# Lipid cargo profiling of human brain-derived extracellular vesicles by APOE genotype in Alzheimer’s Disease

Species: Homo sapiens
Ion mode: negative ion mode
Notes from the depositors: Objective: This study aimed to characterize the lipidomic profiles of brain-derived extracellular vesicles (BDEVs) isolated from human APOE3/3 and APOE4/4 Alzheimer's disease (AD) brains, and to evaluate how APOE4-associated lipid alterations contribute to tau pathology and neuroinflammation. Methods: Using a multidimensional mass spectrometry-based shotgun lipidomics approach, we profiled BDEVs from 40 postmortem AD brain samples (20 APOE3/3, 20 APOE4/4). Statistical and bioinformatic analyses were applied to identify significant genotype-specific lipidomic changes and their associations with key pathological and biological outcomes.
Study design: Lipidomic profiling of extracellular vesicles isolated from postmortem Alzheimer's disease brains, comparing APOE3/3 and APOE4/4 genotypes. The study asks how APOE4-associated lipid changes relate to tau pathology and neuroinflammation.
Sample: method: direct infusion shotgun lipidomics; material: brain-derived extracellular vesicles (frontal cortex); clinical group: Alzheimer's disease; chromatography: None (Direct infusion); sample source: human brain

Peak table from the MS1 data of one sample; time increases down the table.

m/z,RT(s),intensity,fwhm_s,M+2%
694.957,211,4.2e4,14,-
723.479,212,1.3e5,6,-
649.401,212,5.3e4,6,-
833.631,212,4.0e4,5,-
959.869,212,3.3e4,4,-
808.950,213,3.6e4,9,-
850.557,214,5.7e4,10,-
754.516,214,5.5e4,10,-
876.651,214,4.6e4,4,-
688.950,214,4.5e4,7,-
698.604,214,4.0e4,3,-
994.920,214,3.8e4,5,-
682.508,214,3.6e4,4,-
720.940,215,4.7e4,6,-
700.602,215,3.9e4,2,-
630.551,215,3.9e4,9,-
560.403,215,3.1e4,4,-
842.953,216,3.4e4,4,-
638.953,217,3.5e4,5,-
909.873,217,3.1e4,3,-
604.951,218,5.6e4,15,-
617.947,218,3.9e4,5,-
742.958,218,3.5e4,7,-
682.574,218,3.2e4,7,-
599.529,218,3.0e4,5,-
971.945,218,3.8e4,3,-
709.944,219,5.9e4,5,-
925.926,219,4.9e4,6,-
581.434,219,4.8e4,7,-
954.928,219,3.7e4,14,-
846.503,219,3.7e4,6,-
795.571,219,3.6e4,5,-
820.933,219,5.2e4,12,-
672.588,219,3.5e4,4,-
774.530,220,1.7e5,9,-
812.508,220,6.9e4,15,-
854.521,220,5.4e4,4,-
769.503,220,4.9e4,4,-
718.540,220,4.5e4,5,-
700.602,220,4.0e4,6,-
974.789,220,4.0e4,4,-
675.941,220,4.0e4,7,-
959.869,220,3.9e4,6,-
808.527,220,1.3e5,3,-
799.566,220,7.1e4,9,-
820.514,220,6.7e4,6,-
823.565,220,6.7e4,6,-
661.547,220,6.5e4,18,-
556.305,220,6.0e4,6,-
753.564,220,5.2e4,4,-
909.642,220,4.8e4,6,-
855.506,220,4.8e4,9,-
837.624,220,4.2e4,5,-
727.492,220,4.1e4,7,-
834.949,220,4.0e4,4,-
891.670,220,3.8e4,2,-
623.529,220,3.5e4,8,-
796.514,222,6.2e4,14,-
622.372,222,5.9e4,3,-
827.562,222,4.8e4,3,-
973.785,223,8.0e4,8,-
860.657,223,5.9e4,9,-
778.539,223,5.8e4,9,-
899.530,223,5.1e4,12,-
965.561,223,4.3e4,5,-
958.943,223,4.1e4,5,-
774.965,225,5.3e4,11,-
852.576,225,1.2e5,6,-
851.658,225,8.9e4,4,-
627.476,225,8.2e4,5,-
737.511,225,7.5e4,4,-
889.582,225,7.1e4,8,-
925.926,225,6.7e4,3,-
636.352,225,6.5e4,9,-
714.302,225,6.0e4,12,-
779.520,225,6.0e4,9,-
812.580,225,5.7e4,7,-
632.492,225,5.3e4,10,-
667.945,225,5.2e4,5,-
920.945,225,5.0e4,7,-
704.945,225,4.5e4,4,-
902.935,225,4.2e4,6,-
713.996,226,1.6e5,2,-
791.557,226,1.5e5,8,-
739.509,226,1.4e5,5,-
934.666,226,1.4e5,4,-
670.591,226,1.2e5,5,-
708.438,226,1.2e5,8,-
711.981,226,1.0e5,4,-
892.645,226,1.0e5,8,-
859.530,226,9.8e4,8,-
901.545,226,9.6e4,5,-
699.479,226,9.2e4,2,-
649.401,226,8.8e4,5,-
827.520,226,8.6e4,12,-
748.501,226,7.8e4,6,-
810.564,226,6.3e4,18,-
584.518,226,6.2e4,7,-
850.523,226,5.6e4,4,-
850.556,226,5.2e4,6,-
677.492,226,5.2e4,18,-
944.805,226,4.6e4,2,-
842.952,226,4.4e4,6,-
736.487,226,8.0e4,8,-
751.528,226,7.6e4,7,-
844.536,226,6.2e4,9,-
861.946,226,4.4e4,8,-
659.576,226,4.1e4,5,-
854.502,227,6.6e4,21,-
908.944,227,5.2e4,14,-
675.941,228,4.9e4,6,-
886.942,228,4.0e4,6,-
690.946,228,3.9e4,4,-
747.498,229,1.8e5,2,-
759.518,229,1.8e5,3,-
888.566,229,1.8e5,3,-
724.989,229,1.7e5,3,-
905.659,229,1.7e5,2,-
862.554,229,1.5e5,3,-
817.536,229,1.5e5,6,-
809.517,229,1.4e5,2,-
902.606,229,1.4e5,3,-
877.628,229,1.3e5,2,-
721.503,229,1.3e5,2,-
808.527,229,1.3e5,2,-
914.585,229,1.3e5,2,-
737.997,229,1.2e5,3,-
836.579,229,1.2e5,3,-
736.989,229,1.2e5,2,-
918.664,229,1.2e5,6,-
832.550,229,1.2e5,3,-
763.569,229,1.2e5,8,-
786.567,229,1.1e5,11,-
619.416,229,1.1e5,3,-
930.635,229,1.1e5,4,-
699.479,229,1.1e5,2,-
725.477,229,1.0e5,5,-
836.619,229,1.0e5,5,-
875.678,229,1.0e5,2,-
780.516,229,9.9e4,7,-
932.523,229,9.9e4,5,-
759.538,229,8.9e4,3,-
723.981,229,8.8e4,13,-
881.520,229,8.5e4,8,-
656.511,229,7.4e4,3,-
694.957,229,6.8e4,3,-
784.506,229,6.7e4,3,-
866.659,229,6.4e4,3,-
880.498,229,6.2e4,6,-
823.531,229,6.2e4,5,-
853.579,229,6.1e4,13,-
830.550,229,6.0e4,3,-
971.944,229,5.8e4,9,-
781.572,229,5.8e4,5,-
909.642,229,5.8e4,6,-
671.595,229,5.4e4,7,-
819.535,229,5.4e4,4,-
554.954,229,5.3e4,22,-
681.523,229,5.3e4,4,-
682.508,229,4.9e4,3,-
752.850,229,4.7e4,3,-
802.959,229,4.4e4,4,-
933.536,229,1.4e5,3,-
781.536,229,1.1e5,3,-
676.949,229,5.4e4,5,-
798.564,231,1.2e5,17,-
743.487,231,7.5e4,9,-
601.461,231,6.1e4,7,-
819.552,231,5.7e4,4,-
835.568,231,5.3e4,5,-
920.946,231,4.7e4,2,-
584.952,232,6.9e4,9,-
774.530,233,1.6e5,4,-
867.595,233,1.5e5,3,-
674.485,233,1.1e5,3,-
850.523,233,7.3e4,3,-
648.392,233,6.5e4,6,-
575.445,233,4.2e4,4,-
759.519,233,1.6e5,5,-
910.554,233,1.6e5,4,-
791.557,233,1.6e5,3,-
795.597,233,1.5e5,4,-
809.517,233,1.5e5,3,-
737.997,233,1.4e5,3,-
807.551,233,1.4e5,3,-
825.549,233,1.4e5,4,-
862.609,233,1.2e5,3,-
933.536,233,1.2e5,4,-
744.519,233,8.9e4,4,-
658.239,233,8.2e4,4,-
808.511,233,7.8e4,3,-
748.501,233,7.6e4,5,-
799.566,233,6.6e4,5,-
594.342,233,6.2e4,4,-
800.506,233,6.0e4,18,-
556.305,233,5.4e4,3,-
876.651,233,5.4e4,6,-
974.934,233,5.1e4,4,-
750.503,233,4.5e4,4,-
659.576,233,4.1e4,4,-
